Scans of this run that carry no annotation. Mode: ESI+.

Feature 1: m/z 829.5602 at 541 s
strong (>30%): 829.5562 117.0900 175.1319 215.1450 273.1859 186.1236 447.2943 679.4584 244.1668 505.3383 621.4201 563.3740 99.0790 737.5009 115.0759 795.5380 389.2511 87.0431 302.2066
medium (5-30%): 233.1728 157.1194 827.5851

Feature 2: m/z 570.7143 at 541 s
strong (>30%): 570.7189
medium (5-30%): 567.5738 311.3142 568.5742 284.2853 283.2839 282.2777 310.3142 267.1805 247.8327 380.2499 312.3146 447.3069
weak (<5%): 175.1317 438.2809 117.0889 87.0425 115.0776 525.8554 248.1667 563.3726 186.1257

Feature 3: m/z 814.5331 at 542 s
strong (>30%): 814.5363 87.0427
medium (5-30%): 812.0595 812.5629 791.5337 792.0390 117.0904 229.1421 203.1242 812.6292
weak (<5%): 357.1872 811.6117 81.0292 793.5298 389.2486 707.4572 175.1342 341.1925 233.1621 792.5350 475.2834 763.4949

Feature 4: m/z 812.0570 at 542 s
strong (>30%): 812.0606 87.0429 809.5778 810.0829 117.0887
medium (5-30%): 791.5343 792.0378 792.5385 175.1304 203.1265 763.0063 365.1333 808.0349 233.1784 273.1877 145.0869 262.1916 649.4202 793.0436 157.1234 447.2916 417.2541

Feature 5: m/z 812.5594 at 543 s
strong (>30%): 812.5629 87.0425
medium (5-30%): 791.5316 792.0366 809.5801 810.6010 203.1277 810.0840 117.0873 175.1331 365.1337 99.0776 101.0932 496.3286 808.5591 319.2088 810.5378
weak (<5%): 763.0087 88.0455 138.1087 792.5305 587.5507

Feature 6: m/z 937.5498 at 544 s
strong (>30%): 937.5521
medium (5-30%): 935.5312 807.4183 881.4849
weak (<5%): 751.3516 677.2910 808.4244 882.4814 395.0247 935.6963 251.1242 396.0265 779.4283 805.4045 695.2852 825.4085 413.0295 705.3358 605.2578 377.1953 835.4946 752.3753

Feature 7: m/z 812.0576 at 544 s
strong (>30%): 812.0576 87.0429 791.5373
medium (5-30%): 809.5849 792.0362 810.0864 203.1251 792.5407 117.0889 200.1189 101.0936 261.1735 157.1217 229.1440 365.1358 233.1775 175.1329 447.3008 81.0298 763.5326 99.0778 345.2299

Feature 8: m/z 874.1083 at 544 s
strong (>30%): 874.1060
medium (5-30%): 871.6257 871.1285 872.1341 870.6249 679.4672
weak (<5%): 117.0883 233.1747 563.3783 175.1298 447.2933 337.1099 505.3252 99.0784 389.2764 835.6027 621.4276 564.3856 389.2475 872.0597 844.5889 445.2713

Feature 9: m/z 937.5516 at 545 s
strong (>30%): 937.5486
medium (5-30%): 935.5323 807.4155 751.3513
weak (<5%): 881.4834 882.4894 395.0244 808.4252 251.1268 677.2740 649.2874 752.3579 825.4220 723.3518 779.4174 695.2958 705.3315 843.4899 935.6791 695.2665 724.3538 496.8353

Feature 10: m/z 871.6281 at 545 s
strong (>30%): 871.6271
medium (5-30%): 117.0892 175.1333 869.1479 868.6516 679.4691 389.2495 869.6235 737.4973 505.3336 853.5873 621.4288 157.1024 447.2884 795.5379 332.2388 870.1021 157.1209 563.3836 244.1600 360.2455 273.1960

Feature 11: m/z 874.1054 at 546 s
strong (>30%): 874.1064
medium (5-30%): 871.6296 871.1277 872.1325
weak (<5%): 505.3411 117.0914 737.4915 870.6405 621.4161 622.4223 175.1351 679.4628 233.1753 244.1691 563.3732 273.1875 853.5929 863.1099 795.5487 215.1466 871.0499 862.6080

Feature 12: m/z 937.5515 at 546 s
strong (>30%): 937.5510
medium (5-30%): 935.5338 807.4110 881.4836 751.3441
weak (<5%): 251.1246 808.4169 935.6955 842.4934 935.1528 470.1104 779.4180 835.4924 695.2857 825.4276 933.6757 705.3509 882.4785 321.0236 365.2108 752.3704 935.0126

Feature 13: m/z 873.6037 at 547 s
strong (>30%): 873.6050
medium (5-30%): 871.6307 871.1289
weak (<5%): 679.4617 621.4254 737.5009 117.0900 505.3314 563.3772 389.2498 795.5461 447.2948 233.1745 186.1243 863.1219 115.0738 175.1309 331.2194 503.3198 870.0952 244.1656 853.5890

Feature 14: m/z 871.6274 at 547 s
strong (>30%): 871.6282
medium (5-30%): 505.3377 621.4158 117.0896 679.4605 447.2924 175.1331 563.3798 389.2530 868.6491 273.1849 795.5507 737.4996 233.1734 853.5726 869.1428 870.1141 738.5101 680.4641 854.5913 101.0953 99.0782

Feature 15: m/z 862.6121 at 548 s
strong (>30%): 117.0899 175.1320 273.1856 244.1648 215.1433 302.2064 186.1230 233.1732 99.0800 447.2924 101.0949 115.0745
medium (5-30%): 679.4638 505.3361 621.4185 389.2567 737.4991 157.1202 331.2285 563.3747 270.7065 87.0417

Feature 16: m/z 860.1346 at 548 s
strong (>30%): 117.0897 175.1320 273.1874 215.1454 302.2072 244.1663 99.0789 186.1241 233.1741 563.3754 679.4591 115.0733 505.3333 447.2943 101.0940
medium (5-30%): 389.2522 621.4189 331.2264 737.5026 87.0430 157.1195 360.2490

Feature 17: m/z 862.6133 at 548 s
strong (>30%): 117.0897 175.1325 273.1870 244.1656 215.1451 233.1738 302.2090 186.1234 447.2961 679.4600 331.2291 157.1210 101.0945 563.3785 99.0788 505.3332
medium (5-30%): 737.5020 621.4157 389.2536 115.0749 795.5433 159.1368

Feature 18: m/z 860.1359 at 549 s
strong (>30%): 117.0896 175.1316 186.1239 273.1860 563.3783 233.1742 302.2110 215.1441 244.1667 389.2521 115.0739 447.2956 505.3360 621.4230 737.5043 331.2274 679.4590 99.0791 853.5868 858.5795
medium (5-30%): 795.5388 157.1204

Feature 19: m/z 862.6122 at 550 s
strong (>30%): 117.0897 244.1649 175.1320 273.1880 302.2077 215.1446 233.1745 186.1234 99.0787 101.0944 737.5044 679.4623 563.3750 447.2950 115.0745 157.1220 505.3351 331.2273 621.4180 795.5464 859.0825 389.2552

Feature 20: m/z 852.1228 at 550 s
strong (>30%): 175.1327 117.0903 233.1744 291.2163 115.0737 262.1953 807.9969 99.0787 108.0855 204.1522 157.1212 320.2393 87.0423 101.0961
medium (5-30%): 137.1079 166.1251 159.1384 291.7172 850.0428 407.3045 425.3144 309.2303

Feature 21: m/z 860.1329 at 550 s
strong (>30%): 117.0895 175.1312 273.1870 244.1648 679.4581 215.1453 505.3350 447.2940 186.1231 563.3779 858.5829 233.1753 621.4155 737.4980 99.0788 302.2064 389.2521 795.5453 157.1204
medium (5-30%): 331.2267 360.2496 101.0950

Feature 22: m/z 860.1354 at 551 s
strong (>30%): 117.0899 175.1315 273.1873 858.5826 215.1447 505.3348 563.3786 621.4194 679.4621 186.1248 244.1654 737.5001 99.0793 447.2926 302.2066 389.2577 795.5447 101.0938 331.2286 115.0739 233.1758 157.1205

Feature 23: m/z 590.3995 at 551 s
strong (>30%): 590.4003 587.5449
medium (5-30%): 588.5494 305.1695 310.3087
weak (<5%): 563.3717 247.8279 117.0916 587.4568 447.2918 588.3952 505.3353 81.0281 267.1778 186.1235 389.2521 175.1369 273.1822 244.1639 306.1767 380.2499 371.2381

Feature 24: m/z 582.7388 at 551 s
strong (>30%): 186.1245 389.2481 247.8317 447.2900 117.0915 175.1308 563.3697 302.2065 99.0790 137.1047 157.1025 438.2859 81.0298 273.1894 244.1682 267.1780 371.2350 331.2101
medium (5-30%): 233.1759 496.3291 580.0405 448.2968

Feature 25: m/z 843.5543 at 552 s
strong (>30%): 843.5579 841.5814 841.0833
medium (5-30%): 87.0425 820.5625 821.0566 203.1261
weak (<5%): 841.2450 791.5417 117.0892 145.0829 649.4033 821.5583 840.6264 215.1426 840.5728 840.9010 313.1939 707.4462 839.6340 839.5786 229.1438

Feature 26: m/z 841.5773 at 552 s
strong (>30%): 841.5821 87.0427
medium (5-30%): 839.6003 821.0659 838.5958 820.5563 839.1051 117.0899 203.1290 839.9105 821.5533 837.5934 337.1089 157.1038 316.2059 791.5465 839.2678 349.2598 838.0535 258.1638 233.1724 365.1373

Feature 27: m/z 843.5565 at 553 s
strong (>30%): 843.5558 841.5826 841.0781
medium (5-30%): 87.0429 820.5527 821.0527 841.9081
weak (<5%): 99.0789 203.1268 229.1456 117.0880 258.1623 791.5506 839.5933 175.1288 840.6041 841.2449 475.2805 841.6534 808.0079 341.1948 215.1451

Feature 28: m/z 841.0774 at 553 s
strong (>30%): 841.0782 87.0425
medium (5-30%): 821.0504 820.5519 839.1044 838.6132 117.0915 175.1345 99.0794 258.1613 837.5854 821.5543 81.0298 527.3995 798.0551 839.5459 839.2523 337.1005 203.1248 233.1714 792.0324 528.4061

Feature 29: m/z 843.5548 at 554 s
strong (>30%): 843.5566 841.5778 841.0769
medium (5-30%): 87.0423 820.5613 821.0579 200.1192
weak (<5%): 841.2322 841.6771 117.0885 839.6168 821.5624 175.1336 792.0312 316.2019 258.1647 233.1763 475.2892 823.5468 101.0963 791.5283 841.5022

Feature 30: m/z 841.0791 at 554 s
strong (>30%): 841.0801 87.0427
medium (5-30%): 203.1273 820.5469 821.0528 839.1034 838.6089 821.5506 117.0894 233.1728 791.5344 527.4064 115.0738 837.5917 261.1681 837.5424 81.0299 258.1622 200.1227 145.0872 175.1351 319.2086

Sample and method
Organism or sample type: Homo sapiens
Acquired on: maXis
Preparation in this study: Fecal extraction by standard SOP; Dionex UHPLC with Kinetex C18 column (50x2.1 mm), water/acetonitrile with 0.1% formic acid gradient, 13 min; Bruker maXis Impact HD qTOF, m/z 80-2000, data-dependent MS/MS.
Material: feces
Study: Danone fermentation study
Tags: fecal, fermentation, fermented foods
